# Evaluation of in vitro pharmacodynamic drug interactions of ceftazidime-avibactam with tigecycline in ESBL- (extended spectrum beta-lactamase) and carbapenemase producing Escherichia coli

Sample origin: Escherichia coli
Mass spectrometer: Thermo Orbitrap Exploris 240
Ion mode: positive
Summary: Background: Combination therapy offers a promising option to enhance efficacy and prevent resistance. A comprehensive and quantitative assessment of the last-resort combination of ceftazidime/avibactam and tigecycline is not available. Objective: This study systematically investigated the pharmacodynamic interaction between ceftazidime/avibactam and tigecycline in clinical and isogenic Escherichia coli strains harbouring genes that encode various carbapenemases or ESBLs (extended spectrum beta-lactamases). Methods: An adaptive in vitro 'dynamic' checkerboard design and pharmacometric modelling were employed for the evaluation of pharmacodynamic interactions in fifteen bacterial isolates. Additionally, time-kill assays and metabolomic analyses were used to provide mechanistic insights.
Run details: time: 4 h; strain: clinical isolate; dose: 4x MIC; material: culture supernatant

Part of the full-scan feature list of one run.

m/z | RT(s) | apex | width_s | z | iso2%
126.0773 | 385 | 1.3e6 | 8 | - | -
238.1071 | 385 | 6.7e5 | 6 | - | -
169.1334 | 385 | 5.0e5 | 12 | - | -
187.1440 | 386 | 5.5e6 | 11 | 1 | -
255.1313 | 386 | 3.5e6 | 7 | 1 | -
234.1465 | 386 | 1.6e6 | 9 | - | -
366.2022 | 386 | 1.2e6 | 6 | 1 | -
271.1053 | 386 | 1.0e6 | 8 | - | -
397.2556 | 386 | 5.9e5 | 18 | - | -
74.0586 | 386 | 5.4e5 | 13 | - | -
530.3177 | 386 | 5.3e5 | 14 | 1 | -
499.2760 | 387 | 1.4e6 | 7 | 1 | -
414.1664 | 388 | 6.6e5 | 5 | - | -
488.2532 | 388 | 6.6e5 | 23 | 1 | -
120.0806 | 389 | 3.2e6 | 19 | - | -
195.0875 | 389 | 1.4e6 | 25 | 1 | -
233.1433 | 389 | 8.3e5 | 6 | - | -
320.1965 | 391 | 6.4e6 | 15 | 1 | -
456.2448 | 391 | 1.5e6 | 8 | 1 | -
346.1969 | 391 | 8.9e5 | 14 | 1 | -
313.1214 | 391 | 8.8e5 | 6 | - | -
97.0759 | 391 | 6.8e5 | 14 | - | -
521.2712 | 392 | 2.0e6 | 6 | 1 | -
100.0755 | 392 | 1.7e6 | 5 | - | -
419.2498 | 392 | 8.6e5 | 8 | - | -
118.0826 | 392 | 7.7e5 | 9 | - | -
478.2059 | 392 | 6.5e5 | 7 | - | -
387.2599 | 392 | 6.0e5 | 8 | - | -
101.0595 | 393 | 4.9e6 | 3 | - | -
376.1862 | 393 | 2.2e6 | 8 | 1 | -
148.0967 | 393 | 1.2e6 | 18 | - | -
462.2322 | 393 | 1.0e6 | 8 | 1 | -
432.1529 | 393 | 7.2e5 | 6 | - | -
412.1824 | 394 | 2.1e6 | 6 | 1 | -
416.1789 | 394 | 1.2e6 | 6 | 1 | -
199.1076 | 394 | 8.8e5 | 11 | - | -
214.1549 | 394 | 8.1e5 | 8 | - | -
175.1076 | 394 | 7.3e5 | 6 | - | -
598.3185 | 394 | 6.4e5 | 9 | - | -
301.1755 | 394 | 5.5e5 | 8 | - | -
545.3287 | 394 | 5.1e5 | 6 | - | -
331.1973 | 395 | 3.8e6 | 6 | 1 | -
353.1791 | 395 | 1.0e6 | 6 | - | -
369.1534 | 395 | 7.4e5 | 7 | - | -
245.1606 | 396 | 1.8e6 | 6 | - | -
448.2763 | 396 | 1.6e6 | 5 | - | -
455.2498 | 396 | 1.2e6 | 7 | 1 | -
529.2613 | 396 | 9.1e5 | 6 | - | -
286.1759 | 397 | 5.3e6 | 11 | 1 | -
529.2975 | 397 | 3.0e6 | 7 | 1 | -
76.0941 | 397 | 2.3e6 | 7 | - | -
518.3180 | 397 | 1.1e6 | 9 | 1 | -
241.1545 | 397 | 1.0e6 | 25 | - | -
317.1896 | 397 | 9.6e5 | 30 | - | -
173.1283 | 397 | 8.8e5 | 30 | - | -
83.0490 | 397 | 1.7e6 | 6 | - | -
421.2654 | 397 | 1.6e6 | 5 | 1 | -
119.0831 | 397 | 1.2e6 | 11 | - | -
313.1326 | 397 | 9.0e5 | 13 | 1 | -
435.2810 | 397 | 6.6e5 | 6 | - | -
403.2548 | 397 | 6.1e5 | 6 | - | -
326.1683 | 398 | 2.1e6 | 6 | 1 | -
342.1423 | 398 | 1.9e6 | 6 | 1 | -
82.0650 | 398 | 7.1e5 | 6 | - | -
405.1561 | 398 | 6.6e5 | 4 | - | -
661.3756 | 399 | 9.9e5 | 6 | 1 | -
308.1577 | 399 | 9.7e5 | 7 | - | -
324.1317 | 399 | 6.7e5 | 7 | - | -
73.0777 | 399 | 6.7e5 | 13 | - | -
653.3608 | 399 | 5.1e5 | 9 | - | -
316.1864 | 400 | 5.9e6 | 29 | - | -
156.0766 | 400 | 1.5e6 | 6 | - | -
359.1445 | 400 | 1.3e6 | 6 | - | -
401.1552 | 400 | 1.3e6 | 5 | 1 | -
245.1494 | 400 | 1.1e6 | 11 | - | -
380.1790 | 400 | 9.2e5 | 6 | - | -
715.3864 | 400 | 7.6e5 | 4 | - | -
445.2655 | 400 | 7.0e5 | 5 | - | -
354.1423 | 400 | 6.9e5 | 9 | - | -
396.1528 | 400 | 6.6e5 | 5 | - | -
405.2242 | 400 | 6.3e5 | 6 | - | -
454.3021 | 400 | 5.6e5 | 14 | - | -
673.3756 | 400 | 5.1e5 | 4 | - | -
523.2756 | 400 | 5.0e5 | 6 | - | -
123.1029 | 401 | 3.7e6 | 13 | - | -
338.1682 | 401 | 9.6e5 | 21 | - | -
245.1242 | 401 | 5.9e5 | 8 | - | -
300.2027 | 402 | 5.4e6 | 9 | 1 | -
318.2020 | 402 | 4.7e6 | 12 | 1 | -
76.0940 | 402 | 2.8e6 | 7 | - | -
275.2075 | 402 | 2.4e6 | 67 | - | -
429.2704 | 402 | 1.6e6 | 5 | - | -
117.0674 | 402 | 1.4e6 | 4 | - | -
475.2216 | 402 | 1.2e6 | 5 | 1 | -
383.2398 | 402 | 8.0e5 | 6 | - | -
316.1973 | 402 | 6.5e5 | 8 | - | -
84.0806 | 402 | 5.9e5 | 37 | - | -
251.1138 | 402 | 5.8e5 | 17 | - | -
399.1871 | 402 | 5.3e5 | 8 | - | -
118.0890 | 403 | 1.8e6 | 6 | - | -
178.0861 | 403 | 1.3e6 | 6 | - | -
198.1235 | 404 | 4.3e6 | 9 | 1 | -
344.1449 | 404 | 4.2e6 | 6 | 1 | -
305.1129 | 404 | 1.7e6 | 5 | - | -
181.0971 | 404 | 1.6e6 | 9 | 1 | -
366.1268 | 404 | 1.2e6 | 5 | - | -
312.1663 | 404 | 1.0e6 | 7 | - | -
70.0634 | 404 | 8.9e5 | 4 | - | -
600.3343 | 404 | 7.9e5 | 11 | - | -
683.3711 | 404 | 7.7e5 | 13 | - | -
447.2452 | 404 | 5.4e5 | 7 | - | -
484.2872 | 405 | 3.1e6 | 6 | 1 | -
459.2081 | 405 | 2.4e6 | 5 | 1 | -
553.3338 | 405 | 2.2e6 | 18 | 1 | -
72.0821 | 405 | 9.7e5 | 15 | - | -
483.1693 | 405 | 8.1e5 | 4 | - | -
399.2347 | 405 | 5.6e5 | 8 | - | -
361.1539 | 405 | 5.0e5 | 8 | - | -
344.1814 | 406 | 5.2e5 | 8 | - | -
171.1127 | 407 | 1.2e6 | 7 | - | -
260.1604 | 408 | 3.2e6 | 6 | 1 | -
431.2498 | 408 | 1.0e6 | 6 | - | -
131.0814 | 408 | 8.1e5 | 11 | - | -
375.2237 | 408 | 7.6e5 | 6 | - | -
535.2270 | 408 | 7.0e5 | 12 | - | -
292.1653 | 408 | 4.1e6 | 10 | 1 | -
228.1454 | 408 | 3.5e6 | 8 | 1 | -
519.2532 | 408 | 2.0e6 | 12 | 1 | -
200.1141 | 408 | 1.8e6 | 7 | - | -
516.2183 | 408 | 1.2e6 | 5 | - | -
74.0784 | 408 | 9.6e5 | 15 | - | -
401.1554 | 408 | 9.3e5 | 4 | - | -
440.2136 | 408 | 6.2e5 | 24 | - | -
568.3085 | 408 | 5.5e5 | 14 | - | -
461.2603 | 409 | 5.2e6 | 6 | 1 | -
274.1760 | 409 | 4.7e6 | 6 | 1 | -
116.0869 | 409 | 3.9e6 | 10 | - | -
330.2020 | 409 | 2.9e6 | 6 | 1 | -
116.0635 | 409 | 1.7e6 | 8 | - | -
376.1899 | 409 | 1.0e6 | 7 | - | -
199.1440 | 409 | 9.9e5 | 6 | - | -
71.0620 | 409 | 8.5e5 | 16 | - | -
171.1491 | 409 | 5.5e5 | 5 | - | -
483.2417 | 409 | 5.2e5 | 5 | - | -
116.0775 | 410 | 2.5e6 | 7 | - | -
228.4168 | 410 | 1.3e6 | 24 | - | -
339.1659 | 410 | 7.0e5 | 9 | - | -
570.3240 | 410 | 6.8e5 | 14 | - | -
555.3131 | 410 | 5.6e5 | 14 | - | -
286.2123 | 411 | 4.1e6 | 8 | 1 | -
417.2338 | 411 | 1.2e6 | 5 | - | -
223.1077 | 411 | 1.1e6 | 6 | - | -
633.3810 | 411 | 9.9e5 | 5 | - | -
413.2031 | 411 | 8.1e5 | 7 | - | -
365.1791 | 412 | 1.8e6 | 7 | - | -
412.1897 | 412 | 1.1e6 | 6 | - | -
68.0493 | 412 | 8.6e5 | 11 | - | -
381.1532 | 412 | 7.5e5 | 7 | - | -
241.1181 | 412 | 5.1e5 | 9 | - | -
640.3542 | 413 | 6.0e6 | 5 | 1 | -
213.1596 | 413 | 4.9e6 | 6 | - | -
117.0674 | 413 | 4.4e6 | 16 | - | -
702.4021 | 413 | 4.4e6 | 6 | 1 | -
741.3994 | 413 | 4.0e6 | 5 | 1 | -
398.1683 | 413 | 3.3e6 | 6 | 1 | -
572.3282 | 413 | 2.3e6 | 7 | 1 | -
475.2758 | 413 | 2.1e6 | 6 | - | -
185.1647 | 413 | 2.0e6 | 6 | - | -
148.0603 | 413 | 1.5e6 | 6 | - | -
645.4170 | 413 | 1.3e6 | 4 | 1 | -
361.2097 | 413 | 1.2e6 | 6 | - | -
677.3497 | 413 | 1.2e6 | 6 | - | -
182.0810 | 413 | 1.2e6 | 7 | - | -
746.4279 | 413 | 1.1e6 | 6 | - | -
247.1286 | 413 | 9.5e5 | 5 | - | -
86.0949 | 413 | 9.1e5 | 6 | - | -
228.4188 | 413 | 8.4e5 | 11 | - | -
675.3910 | 413 | 6.1e5 | 8 | - | -
493.2653 | 413 | 5.2e5 | 10 | - | -
783.4126 | 414 | 8.1e5 | 4 | - | -
517.2973 | 414 | 8.1e5 | 5 | - | -
724.3838 | 414 | 7.0e5 | 5 | - | -
598.3190 | 414 | 5.4e5 | 6 | - | -
717.4018 | 415 | 6.5e6 | 5 | 1 | -
458.1918 | 415 | 2.9e6 | 6 | 1 | -
143.1177 | 415 | 2.8e6 | 11 | - | -
739.3836 | 415 | 1.5e6 | 5 | - | -
312.1664 | 415 | 9.7e5 | 8 | - | -
700.3862 | 416 | 1.5e6 | 7 | - | -
396.1527 | 416 | 1.2e6 | 4 | - | -
400.2550 | 416 | 1.1e6 | 4 | - | -
399.2345 | 416 | 9.6e5 | 7 | - | -
142.0861 | 416 | 8.0e5 | 16 | - | -
715.3860 | 417 | 5.3e6 | 4 | 1 | -
380.1789 | 417 | 3.9e6 | 5 | 1 | -
744.4124 | 417 | 1.5e6 | 5 | 1 | -
570.3122 | 417 | 1.2e6 | 4 | - | -
515.2818 | 417 | 8.8e5 | 6 | - | -
359.1938 | 417 | 7.0e5 | 6 | - | -
112.0869 | 417 | 6.0e5 | 11 | - | -
412.2186 | 417 | 5.5e5 | 9 | - | -
346.1970 | 418 | 2.6e6 | 5 | - | -
271.1287 | 418 | 1.8e6 | 6 | - | -
409.2054 | 418 | 1.2e6 | 16 | - | -
187.1076 | 419 | 3.2e6 | 21 | 1 | -
240.1341 | 419 | 2.0e6 | 9 | 1 | -
195.0875 | 419 | 1.7e6 | 13 | - | -
382.2447 | 419 | 1.7e6 | 6 | 1 | -
503.2709 | 419 | 9.8e5 | 5 | - | -
116.0537 | 420 | 2.6e6 | 6 | - | -
366.1768 | 420 | 2.0e6 | 7 | 1 | 17
442.1970 | 420 | 1.4e6 | 6 | 1 | -
469.2038 | 420 | 5.6e5 | 9 | 1 | -
275.1236 | 421 | 2.3e6 | 5 | - | -
451.2182 | 421 | 1.2e6 | 5 | - | -
513.2373 | 421 | 8.9e5 | 7 | 1 | -
164.1165 | 421 | 7.0e5 | 5 | - | -
237.0868 | 422 | 5.3e6 | 10 | 1 | -
146.0600 | 422 | 6.1e5 | 12 | - | -
495.2445 | 422 | 2.2e6 | 6 | 1 | -
400.2188 | 422 | 1.6e6 | 10 | - | -
177.1021 | 422 | 6.9e5 | 6 | - | -
279.1372 | 423 | 6.1e6 | 6 | 1 | 4
281.1605 | 423 | 2.4e6 | 9 | 1 | -
431.2498 | 423 | 8.7e5 | 9 | 1 | -
491.2528 | 423 | 5.9e5 | 6 | - | -
507.2444 | 424 | 1.4e6 | 17 | - | -
402.2133 | 424 | 1.3e6 | 7 | 1 | -
509.2604 | 424 | 1.2e6 | 6 | 1 | -
229.1426 | 424 | 5.2e5 | 7 | - | -
378.1691 | 425 | 3.1e6 | 6 | 1 | -
267.1338 | 425 | 1.4e6 | 6 | 1 | -
246.1447 | 425 | 9.6e5 | 6 | - | -
317.1817 | 425 | 6.2e5 | 5 | - | -
429.2341 | 425 | 5.7e5 | 6 | - | -
382.1971 | 426 | 3.7e6 | 7 | 1 | -
217.1181 | 426 | 9.8e5 | 18 | - | -
599.3390 | 426 | 8.8e5 | 13 | 1 | -
417.1801 | 427 | 9.7e5 | 5 | 1 | -
339.1662 | 427 | 7.8e5 | 6 | 1 | -
459.2558 | 427 | 7.7e5 | 5 | - | -
496.2874 | 428 | 1.7e6 | 8 | 1 | -
566.2927 | 428 | 1.0e6 | 7 | 1 | -
302.1820 | 428 | 9.6e5 | 6 | - | -
470.2606 | 428 | 9.3e5 | 6 | - | -
477.2372 | 428 | 8.8e5 | 10 | 1 | -
571.3445 | 428 | 5.2e5 | 7 | 1 | -
310.1758 | 428 | 5.1e5 | 17 | - | -
272.1967 | 429 | 6.0e6 | 6 | 1 | -
399.2348 | 429 | 5.8e6 | 6 | 1 | -
358.1607 | 429 | 2.2e6 | 5 | 1 | -
104.0528 | 429 | 2.1e6 | 9 | - | -
357.2131 | 429 | 1.5e6 | 10 | - | -
371.2287 | 429 | 1.2e6 | 6 | - | -
173.0919 | 429 | 8.1e5 | 7 | - | -
230.0922 | 430 | 1.1e6 | 11 | 1 | -
356.1451 | 430 | 9.0e5 | 7 | - | -
313.1215 | 431 | 1.0e6 | 6 | - | -
279.1213 | 431 | 8.8e5 | 7 | - | -
143.1178 | 432 | 2.9e6 | 7 | 1 | -
171.1127 | 432 | 1.1e6 | 7 | - | -
513.2815 | 433 | 3.3e6 | 9 | 1 | 5
523.2392 | 433 | 1.1e6 | 6 | 1 | -
321.1684 | 433 | 9.5e5 | 6 | - | -
219.1256 | 433 | 8.6e5 | 6 | - | -
74.0599 | 433 | 7.8e5 | 20 | - | -
463.2160 | 433 | 7.2e5 | 8 | 1 | -
557.2600 | 434 | 4.8e6 | 5 | 1 | 6
70.0638 | 434 | 3.5e6 | 6 | - | -
280.1313 | 434 | 2.1e6 | 6 | - | -
468.2813 | 434 | 8.8e5 | 13 | - | -
69.7839 | 434 | 7.9e5 | 6 | - | -
568.2970 | 435 | 1.2e6 | 6 | 1 | -
220.1309 | 435 | 9.8e5 | 10 | - | -
301.1154 | 435 | 6.9e5 | 6 | - | -
622.3075 | 435 | 6.8e5 | 5 | - | -
60.0433 | 435 | 5.8e5 | 11 | - | -
660.3225 | 435 | 6.9e5 | 6 | - | -
607.3079 | 435 | 5.7e5 | 6 | - | -
447.2447 | 436 | 4.4e6 | 6 | 1 | -
132.0654 | 436 | 1.3e6 | 80 | - | -
527.2819 | 436 | 1.2e6 | 23 | 1 | -
489.2551 | 436 | 1.1e6 | 9 | - | -
329.1817 | 437 | 5.6e6 | 7 | 1 | -
219.1366 | 437 | 2.7e6 | 8 | - | -
692.3604 | 437 | 2.5e6 | 5 | 1 | -
571.4171 | 437 | 1.8e6 | 9 | 1 | -
260.1604 | 437 | 1.5e6 | 5 | - | -
475.2395 | 437 | 7.9e5 | 5 | - | -
365.1818 | 437 | 5.3e5 | 13 | - | -
410.1749 | 437 | 5.1e5 | 13 | - | -
350.1745 | 437 | 5.1e5 | 5 | - | -
626.3500 | 438 | 3.1e6 | 5 | 1 | -
251.1137 | 438 | 1.4e6 | 6 | - | -
452.1903 | 438 | 1.3e6 | 5 | - | -
69.0698 | 438 | 1.2e6 | 6 | - | -
305.1130 | 438 | 1.1e6 | 5 | - | -
285.1014 | 438 | 9.4e5 | 7 | - | -
302.1709 | 438 | 8.4e5 | 21 | - | -
360.1551 | 438 | 7.6e5 | 6 | - | -
304.1865 | 438 | 6.5e5 | 6 | - | -
276.1342 | 438 | 6.5e5 | 5 | - | -
418.1991 | 438 | 5.1e5 | 5 | - | -
436.2165 | 439 | 6.5e6 | 6 | 1 | -
272.1967 | 439 | 4.7e6 | 6 | 1 | -
613.3660 | 439 | 1.6e6 | 5 | 1 | -
190.1206 | 439 | 1.1e6 | 6 | - | -
827.4613 | 439 | 9.0e5 | 4 | 1 | -
795.4710 | 439 | 6.7e5 | 4 | 1 | -
291.1549 | 439 | 6.3e5 | 7 | - | -
685.4235 | 439 | 6.0e5 | 5 | - | -
746.4549 | 439 | 5.1e5 | 7 | - | -
338.1709 | 440 | 2.7e6 | 5 | 1 | -
304.1688 | 440 | 1.1e6 | 7 | - | -
303.2025 | 440 | 8.2e5 | 6 | - | -
358.2085 | 440 | 7.0e5 | 6 | - | -
183.1127 | 441 | 2.1e6 | 9 | - | -
410.2033 | 441 | 2.1e6 | 5 | 1 | -
173.0920 | 441 | 1.5e6 | 6 | - | -
428.2138 | 441 | 1.4e6 | 6 | 1 | -
385.2194 | 441 | 9.9e5 | 6 | - | -
175.0898 | 441 | 8.9e5 | 5 | - | -
274.1761 | 441 | 6.0e5 | 6 | - | -
409.1716 | 442 | 2.2e6 | 12 | - | -
283.1262 | 442 | 1.2e6 | 7 | - | -
331.2087 | 442 | 1.0e6 | 6 | - | -
373.2081 | 442 | 9.3e5 | 7 | 1 | -
318.1446 | 442 | 5.6e5 | 6 | - | -
459.2449 | 442 | 5.1e5 | 6 | - | -
292.1288 | 442 | 5.0e5 | 6 | - | -
330.0596 | 443 | 2.1e6 | 6 | 1 | -
353.1819 | 443 | 5.7e5 | 8 | - | -
90.0548 | 444 | 1.6e6 | 39 | - | -
225.1233 | 444 | 9.7e5 | 8 | - | -
74.0599 | 444 | 6.5e5 | 6 | - | -
506.3335 | 444 | 5.5e5 | 6 | - | -
165.0545 | 445 | 4.9e6 | 3 | - | -
197.1284 | 445 | 3.0e6 | 8 | 1 | -
471.2558 | 445 | 2.7e6 | 13 | 1 | -
401.2869 | 445 | 2.2e6 | 7 | 1 | -
461.2604 | 445 | 7.2e5 | 10 | - | -
452.2134 | 445 | 7.2e5 | 7 | - | -
242.1498 | 445 | 5.9e5 | 7 | - | -
594.3128 | 445 | 5.4e5 | 4 | - | -
526.3230 | 446 | 1.9e6 | 11 | 1 | -
371.2288 | 446 | 1.9e6 | 6 | 1 | -
440.2137 | 446 | 1.6e6 | 4 | 1 | -
387.1397 | 446 | 8.8e5 | 6 | - | -
500.3550 | 446 | 7.2e5 | 8 | 1 | -
154.0861 | 446 | 6.2e5 | 18 | - | -
460.3127 | 447 | 3.9e6 | 5 | 1 | -
313.1215 | 447 | 1.2e6 | 5 | 1 | -
299.1001 | 447 | 1.1e6 | 5 | - | -
612.3343 | 447 | 7.6e5 | 24 | - | -
454.3021 | 447 | 7.2e5 | 17 | - | -
367.2169 | 447 | 6.1e5 | 7 | - | -
579.3342 | 447 | 5.6e5 | 4 | - | -
201.1233 | 448 | 6.3e6 | 7 | 1 | -
581.3286 | 448 | 4.8e6 | 4 | - | -
489.3027 | 448 | 2.5e6 | 4 | - | -
312.1528 | 448 | 2.0e6 | 5 | - | -
509.2116 | 448 | 1.8e6 | 5 | 1 | -
400.2078 | 448 | 1.8e6 | 7 | 1 | -
74.0599 | 448 | 1.7e6 | 4 | - | -
147.0440 | 448 | 1.6e6 | 11 | 1 | -
271.1531 | 448 | 1.2e6 | 4 | - | -
629.3288 | 448 | 8.1e5 | 4 | - | -
241.1157 | 448 | 6.2e5 | 6 | - | -
356.2180 | 448 | 5.1e5 | 6 | - | -
452.1903 | 449 | 4.8e6 | 5 | 1 | 5
376.1267 | 449 | 2.5e6 | 5 | 1 | -
143.0814 | 449 | 1.5e6 | 7 | - | -
221.1377 | 449 | 8.5e5 | 6 | - | -
373.2807 | 449 | 8.0e5 | 6 | 1 | -
565.2377 | 449 | 8.0e5 | 4 | - | -
219.1280 | 449 | 7.8e5 | 5 | - | -
275.1389 | 449 | 7.5e5 | 6 | - | -
650.2904 | 449 | 6.9e5 | 5 | - | -
293.1627 | 449 | 6.5e5 | 5 | - | -
438.1744 | 449 | 5.9e5 | 4 | - | -
291.0741 | 449 | 5.6e5 | 5 | - | -
396.1641 | 449 | 5.5e5 | 3 | - | -
155.1178 | 449 | 5.2e5 | 6 | - | -
513.1720 | 449 | 4.0e6 | 3 | - | -
622.1646 | 449 | 2.3e6 | 3 | - | -
366.0825 | 449 | 2.2e6 | 4 | - | -
285.1014 | 449 | 1.0e6 | 6 | - | -
404.1693 | 449 | 9.6e5 | 5 | - | -
383.1003 | 449 | 7.2e5 | 6 | 1 | -
220.1308 | 449 | 6.8e5 | 6 | - | -
411.2365 | 449 | 5.6e5 | 4 | - | -
313.1635 | 449 | 5.4e5 | 3 | - | -
323.0573 | 450 | 3.2e6 | 6 | 1 | 7
346.1971 | 450 | 1.9e6 | 6 | 1 | -
123.0439 | 450 | 1.8e6 | 10 | - | -
553.1254 | 450 | 1.6e6 | 3 | - | -
521.1172 | 450 | 1.1e6 | 3 | - | -
265.0350 | 450 | 1.1e6 | 4 | - | -
490.1461 | 450 | 9.1e5 | 6 | 1 | -
384.1529 | 450 | 6.7e5 | 6 | - | -
